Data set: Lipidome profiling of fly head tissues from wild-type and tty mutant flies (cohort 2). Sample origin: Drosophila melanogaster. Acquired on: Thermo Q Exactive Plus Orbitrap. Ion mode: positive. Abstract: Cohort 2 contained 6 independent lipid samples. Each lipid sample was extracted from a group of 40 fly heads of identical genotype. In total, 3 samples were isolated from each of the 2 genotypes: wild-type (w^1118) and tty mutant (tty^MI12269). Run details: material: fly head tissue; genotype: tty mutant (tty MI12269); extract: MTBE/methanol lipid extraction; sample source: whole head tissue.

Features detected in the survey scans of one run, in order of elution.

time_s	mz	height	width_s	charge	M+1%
377	669.421	1.5e5	15	2	78
378	338.967	1.3e6	46	-	-
378	691.434	1.3e5	15	2	78
378	625.395	1.4e5	16	2	53
380	647.408	1.5e5	15	2	63
388	459.164	2.5e5	14	-	-
389	481.146	2.7e5	12	-	-
390	367.235	3.3e5	12	-	-
390	476.191	3.3e5	14	1	31
393	435.332	2.3e5	15	-	-
394	414.214	1.3e6	15	-	-
394	422.320	5.6e5	16	1	19
394	789.466	2.8e5	8	-	-
394	436.316	2.5e5	13	1	32
394	434.312	1.6e5	19	-	-
395	407.301	1.6e5	13	-	-
396	491.395	7.4e5	13	-	-
396	852.631	6.9e5	12	-	-
396	466.373	2.6e5	14	-	-
396	333.130	1.5e5	9	-	-
396	450.351	7.9e5	14	-	-
396	480.243	7.2e5	15	-	-
396	415.218	2.9e5	15	-	-
396	474.227	1.6e5	12	-	-
397	838.615	9.5e5	12	-	-
397	480.389	2.7e5	17	-	-
398	400.247	4.4e5	15	-	-
398	317.017	3.1e5	49	-	-
398	481.247	2.1e5	16	-	-
399	839.618	5.4e5	11	1	27
399	853.634	3.6e5	12	-	-
399	492.398	2.6e5	13	-	-
399	776.502	1.4e5	4	-	-
400	354.940	7.9e5	55	-	-
401	818.509	1.4e5	8	1	41
402	730.457	1.6e5	9	1	41
403	436.943	5.0e5	59	-	-
404	338.962	2.4e5	56	-	-
404	686.431	1.7e5	9	-	-
405	518.946	2.4e5	61	-	-
405	442.960	2.1e5	68	-	-
407	332.994	4.6e5	55	-	-
407	348.966	1.5e5	45	-	-
410	451.164	3.2e5	26	1	22
412	360.957	8.8e5	84	-	-
424	343.209	1.3e5	12	1	18
425	727.464	1.3e5	15	2	82
427	705.450	1.4e5	16	2	77
428	683.437	1.5e5	13	2	71
429	350.987	1.5e5	38	-	-
429	327.008	4.2e5	57	-	-
431	661.424	1.5e5	15	-	-
435	312.193	1.5e5	12	-	-
438	624.207	7.8e5	16	-	-
438	629.163	1.3e5	15	-	-
439	625.211	2.6e5	16	-	-
440	315.122	8.9e5	51	-	-
440	637.275	3.0e5	21	1	34
441	332.149	9.4e5	53	1	21
441	353.078	1.5e5	50	-	-
442	316.126	1.8e5	49	-	-
443	402.227	4.3e5	47	-	-
444	301.285	2.5e5	13	1	24
444	458.181	1.3e6	12	1	26
444	463.136	1.0e6	12	1	25
444	479.110	2.3e5	12	1	26
444	307.151	2.2e5	56	-	-
446	329.230	1.5e5	55	-	-
448	304.300	1.2e6	13	1	24
449	307.248	1.6e5	51	-	-
451	479.359	4.0e5	12	1	27
451	493.375	3.1e5	13	1	29
451	595.162	2.4e5	23	1	36
451	409.281	1.4e5	12	-	-
452	392.254	2.6e5	12	1	22
453	663.290	6.4e5	21	1	31
453	573.180	5.9e5	24	-	-
453	591.210	4.5e5	23	-	-
453	575.196	3.7e5	20	1	37
453	685.272	1.9e5	21	-	-
455	487.162	1.4e5	12	-	-
456	574.183	1.9e5	21	-	-
457	354.285	2.0e5	41	1	19
458	439.044	4.5e5	12	-	-
458	417.062	2.8e5	12	-	-
458	441.042	2.9e5	12	-	-
458	419.060	1.7e5	12	-	-
458	588.718	1.3e5	9	3	55
459	851.544	2.1e5	15	1	45
459	343.295	2.0e5	16	1	21
459	573.708	1.6e5	11	3	98
459	873.557	1.4e5	12	2	75
461	409.175	1.1e6	12	1	23
461	387.193	9.1e5	12	1	22
461	474.298	6.5e5	11	1	25
461	488.313	4.1e5	12	1	29
461	365.277	3.3e5	16	-	-
461	829.531	3.0e5	13	2	93
461	425.149	2.7e5	12	1	20
461	852.046	1.9e5	12	1	24
461	404.219	1.8e5	11	1	23
461	588.383	1.4e5	10	-	-
461	559.032	1.9e5	12	3	91
461	409.237	1.9e5	21	-	-
461	432.251	1.4e5	11	-	-
462	792.495	1.7e5	12	1	39
463	807.518	4.7e5	13	2	82
463	484.254	4.5e5	17	-	-
463	770.481	1.9e5	15	-	-
463	530.016	1.9e5	15	3	64
463	785.505	6.7e5	14	2	83
463	544.357	2.1e5	13	3	80
463	382.316	1.7e5	40	1	19
463	489.209	1.4e5	17	-	-
464	726.455	2.8e5	15	1	44
464	529.681	2.4e5	11	1	18
464	515.341	1.8e5	11	-	-
464	302.269	1.7e5	25	-	-
465	431.219	2.7e5	22	-	-
465	704.944	2.0e5	18	-	-
465	770.983	1.4e5	14	1	31
465	748.468	2.3e5	15	2	90
465	765.970	1.9e5	15	2	73
465	500.330	1.4e5	10	-	-
466	763.492	8.4e5	15	2	81
466	682.429	3.0e5	16	2	77
466	515.006	2.1e5	11	-	-
467	408.347	4.1e5	13	1	25
467	743.956	2.2e5	13	2	70
467	343.224	1.4e5	14	-	-
467	741.479	1.0e6	15	2	77
467	422.362	2.9e5	11	1	34
467	660.416	2.8e5	16	1	35
467	721.943	2.3e5	12	2	78
467	726.957	2.2e5	15	1	21
468	321.242	6.2e5	12	1	22
468	304.284	3.8e5	18	-	-
468	462.259	1.9e5	11	1	23
468	719.465	1.2e6	13	2	73
468	616.176	1.1e6	14	1	37
468	440.277	5.4e5	13	-	-
468	704.442	2.7e5	16	1	43
468	742.983	1.7e5	10	-	-
468	302.305	1.4e5	13	-	-
469	777.489	1.3e5	10	2	76
469	697.452	1.2e6	15	2	80
469	677.917	2.7e5	12	2	64
469	699.930	2.3e5	15	2	87
469	698.179	2.1e5	13	-	-
470	755.476	1.6e5	15	2	86
470	675.439	1.2e6	15	2	76
470	337.234	1.8e5	31	-	-
470	656.406	1.5e5	11	-	-
471	733.463	1.9e5	10	2	70
471	711.951	1.4e5	15	2	79
471	653.426	1.1e6	14	1	29
471	638.403	2.8e5	16	2	70
471	660.918	2.2e5	17	1	17
471	616.891	1.6e5	15	-	-
471	310.201	1.6e5	25	-	-
472	655.904	2.4e5	11	1	23
472	633.891	1.7e5	15	2	71
473	653.928	7.5e5	15	2	44
473	398.230	2.7e5	12	-	-
473	308.097	2.0e5	26	-	-
473	594.377	1.9e5	17	2	73
473	572.364	1.9e5	16	2	60
473	631.413	1.0e6	13	2	65
473	711.450	1.9e5	14	-	-
473	689.437	1.7e5	11	-	-
474	311.126	4.9e5	20	1	13
474	609.902	4.8e5	14	-	-
474	616.390	2.6e5	16	1	31
474	611.878	1.7e5	13	-	-
474	455.387	1.6e5	19	1	28
475	667.424	1.8e5	14	2	86
475	315.156	1.5e5	25	-	-
476	609.400	7.5e5	15	1	27
476	316.321	1.3e6	34	-	-
476	307.094	1.0e6	27	-	-
476	587.387	6.0e5	15	2	62
476	327.078	4.1e5	20	-	-
476	337.074	2.7e5	13	-	-
476	565.876	2.6e5	13	-	-
476	645.411	1.8e5	13	2	66
478	302.138	2.8e5	26	1	29
478	317.324	2.5e5	33	-	-
478	550.351	1.4e5	12	-	-
478	301.312	2.1e5	12	-	-
478	414.182	1.8e5	20	-	-
478	389.373	1.5e5	11	-	-
478	349.060	1.4e5	20	-	-
479	324.250	1.0e6	12	1	17
479	565.374	4.9e5	13	1	24
479	410.311	1.5e5	15	1	22
480	300.309	1.1e6	12	-	-
480	543.361	3.7e5	13	2	52
480	321.287	3.6e5	12	-	-
480	455.870	1.8e5	21	-	-
480	578.382	1.6e5	8	2	64
481	458.861	1.8e5	23	-	-
482	331.187	3.5e5	17	1	25
482	521.348	2.4e5	9	-	-
482	451.908	2.1e5	21	-	-
483	470.841	3.9e5	22	-	-
483	556.368	2.3e5	11	2	66
483	371.240	1.8e5	11	-	-
484	456.864	7.0e5	24	-	-
484	447.914	5.7e5	22	1	13
484	527.261	1.5e5	16	-	-
484	840.567	1.4e5	9	1	49
484	450.873	1.2e6	22	1	13
484	432.885	1.1e6	22	-	-
484	534.355	3.7e5	10	2	54
484	445.917	3.0e5	22	-	-
485	430.888	1.3e6	23	-	-
485	327.214	2.3e5	40	-	-
485	466.847	2.1e5	19	-	-
485	499.335	1.7e5	12	2	55
485	428.891	7.1e5	22	1	12
485	434.882	4.5e5	22	-	-
485	470.251	2.0e5	14	-	-
485	510.319	1.5e5	11	-	-
486	468.844	4.2e5	21	1	12
487	328.215	2.2e5	16	-	-
487	617.269	1.2e6	16	1	34
487	466.292	8.5e5	15	1	24
487	612.314	7.3e5	14	1	30
487	388.211	5.6e5	18	1	25
487	335.258	4.8e5	20	1	28
487	333.334	3.5e5	11	1	16
487	378.324	2.9e5	14	1	15
487	796.540	2.1e5	11	-	-
487	1006.651	2.1e5	10	1	56
487	472.838	1.6e5	21	-	-
487	708.285	1.6e5	11	-	-
487	431.891	1.4e5	21	-	-
487	579.282	1.4e5	14	-	-
488	512.343	5.1e5	12	2	53
488	315.135	1.9e5	12	-	-
489	597.293	1.7e5	11	-	-
489	752.514	4.1e5	10	1	44
489	707.282	3.3e5	12	-	-
489	962.625	3.2e5	11	1	54
489	488.274	2.8e5	15	-	-
489	586.212	1.7e5	17	-	-
489	512.415	1.3e5	10	-	-
490	522.272	8.1e5	17	-	-
490	490.329	6.1e5	12	2	52
490	424.245	5.0e5	15	1	25
490	416.243	3.8e5	18	1	29
490	558.213	3.0e5	17	1	30
490	322.258	1.4e5	37	-	-
490	454.292	1.3e5	11	-	-
490	564.230	5.6e5	17	1	30
491	578.280	7.2e5	16	-	-
491	639.251	2.8e5	16	-	-
491	380.336	2.0e5	16	-	-
491	574.185	1.9e5	13	-	-
491	593.269	7.8e5	16	1	28
491	596.290	7.8e5	16	-	-
491	468.316	7.0e5	9	2	47
491	381.109	6.3e5	18	1	23
491	918.598	5.2e5	10	1	47
491	447.138	2.5e5	19	-	-
491	709.492	2.5e5	12	1	27
491	468.389	2.1e5	10	-	-
491	548.346	2.0e5	11	-	-
491	355.214	1.4e5	15	-	-
491	923.554	1.3e5	10	1	49
492	443.204	2.5e5	15	-	-
492	377.196	1.4e5	16	-	-
493	329.316	2.3e5	12	-	-
493	487.231	1.7e5	15	-	-
493	310.235	1.6e5	12	-	-
493	874.572	7.3e5	11	1	46
493	708.488	5.6e5	13	-	-
493	460.293	4.9e5	16	-	-
493	416.267	3.9e5	16	1	23
493	504.319	3.0e5	16	-	-
494	446.303	6.0e5	12	2	49
494	424.363	2.1e5	13	-	-
495	554.280	5.3e5	16	1	19
495	518.249	4.8e5	15	1	24
495	831.550	4.4e5	11	1	28
495	424.290	4.2e5	13	2	47
495	321.251	4.1e5	13	1	18
495	665.466	3.7e5	12	1	23
495	400.389	3.1e5	11	-	-
495	336.310	2.8e5	18	-	-
495	421.222	2.6e5	16	-	-
495	507.271	1.8e5	15	1	34
495	615.251	1.8e5	16	1	40
495	879.527	1.8e5	11	-	-
495	589.211	1.6e5	11	-	-
495	669.417	1.5e5	7	-	-
495	878.604	1.3e5	7	-	-
495	611.193	4.1e5	11	1	33
495	465.249	2.5e5	15	1	21
495	357.256	1.5e5	15	-	-
496	664.462	1.1e6	11	-	-
496	830.546	9.1e5	13	-	-
496	606.237	2.9e5	12	-	-
496	676.315	2.3e5	11	-	-
496	835.501	2.2e5	12	1	50
497	386.373	5.1e5	13	-	-
497	352.305	4.0e5	20	-	-
497	834.577	1.8e5	12	-	-
497	690.331	1.5e5	10	1	47
498	497.270	6.9e5	16	-	-
498	505.253	3.0e5	12	-	-
498	790.551	2.9e5	12	1	46
498	820.598	2.3e5	12	1	49
498	553.700	1.3e5	10	-	-
499	620.436	1.4e6	12	1	37
499	786.520	1.1e6	12	1	42
499	423.329	4.9e5	11	-	-
499	776.572	4.0e5	13	-	-
499	357.261	2.9e5	11	-	-
499	625.391	1.9e5	8	-	-
499	843.546	1.7e5	13	2	86
499	377.316	1.7e5	34	-	-
499	792.478	1.7e5	9	-	-
499	335.279	1.5e5	19	-	-
499	419.316	1.9e5	15	2	35
500	402.277	2.2e5	13	-	-
500	742.494	1.2e6	12	1	44
500	451.318	4.0e5	19	-	-
500	791.475	3.9e5	8	-	-
500	748.452	2.1e5	4	-	-
500	822.035	1.9e5	15	-	-
500	950.661	1.8e5	10	1	41
500	777.575	1.6e5	12	-	-
501	777.507	4.5e5	12	-	-
501	301.177	1.5e5	17	-	-
502	821.533	1.9e5	13	-	-
502	539.025	1.4e5	13	3	73
503	549.180	1.3e6	12	1	34
503	308.279	1.2e6	20	-	-
503	483.271	1.0e6	13	1	26
503	698.467	9.7e5	12	-	-
503	598.328	9.0e5	9	1	40
503	612.344	5.9e5	8	-	-
503	465.261	4.8e5	11	-	-
503	732.546	4.8e5	12	1	45
503	746.525	4.4e5	10	1	40
503	747.449	4.4e5	6	-	-
503	703.423	4.4e5	9	-	-
503	778.009	3.8e5	11	2	59
503	581.365	3.2e5	4	1	32
503	378.357	3.0e5	15	-	-
503	726.353	2.7e5	15	-	-
503	529.253	2.4e5	9	-	-
503	412.342	2.1e5	11	-	-
503	744.500	1.7e5	5	-	-
503	513.230	1.7e5	8	-	-
503	315.195	1.6e5	11	-	-
503	506.361	1.4e5	20	-	-
503	740.972	1.4e5	9	-	-
503	397.303	1.4e5	16	-	-
503	755.494	5.4e5	7	1	55
503	799.520	3.1e5	10	2	112
503	368.292	2.2e5	17	-	-
503	339.250	1.9e5	12	-	-
503	713.945	1.4e5	13	-	-
504	402.779	1.3e5	12	-	-
504	641.266	6.5e5	15	1	31
504	734.484	1.9e5	16	-	-
504	718.457	1.4e5	14	2	89
505	528.250	6.9e5	8	-	-
505	755.995	4.5e5	11	2	65
505	740.470	1.4e5	10	-	-
505	486.355	1.3e6	15	-	-
505	512.227	7.9e5	10	-	-
505	725.350	6.0e5	11	-	-
505	421.232	5.9e5	11	1	23
505	733.481	5.8e5	10	2	72
505	492.308	5.6e5	12	-	-
505	688.519	5.1e5	12	-	-
505	702.499	4.7e5	9	1	40
505	699.471	3.9e5	10	1	21
505	326.378	3.8e5	12	1	29
505	635.248	2.8e5	13	-	-
505	354.276	2.8e5	16	1	33
505	313.143	2.8e5	12	-	-
505	309.282	2.3e5	14	-	-
505	613.347	2.2e5	9	-	-
505	704.426	2.1e5	5	-	-
505	906.634	2.1e5	7	-	-
505	863.612	1.7e5	10	-	-
505	561.282	1.6e5	5	-	-
505	447.250	1.6e5	12	-	-
505	757.971	1.5e5	12	-	-
505	735.958	1.4e5	10	2	111
506	654.441	6.4e5	14	1	43
506	466.210	5.3e5	15	-	-
506	533.387	4.6e5	11	-	-
506	420.308	3.7e5	13	1	35
506	537.339	3.5e5	10	-	-
506	630.191	3.0e5	12	1	37
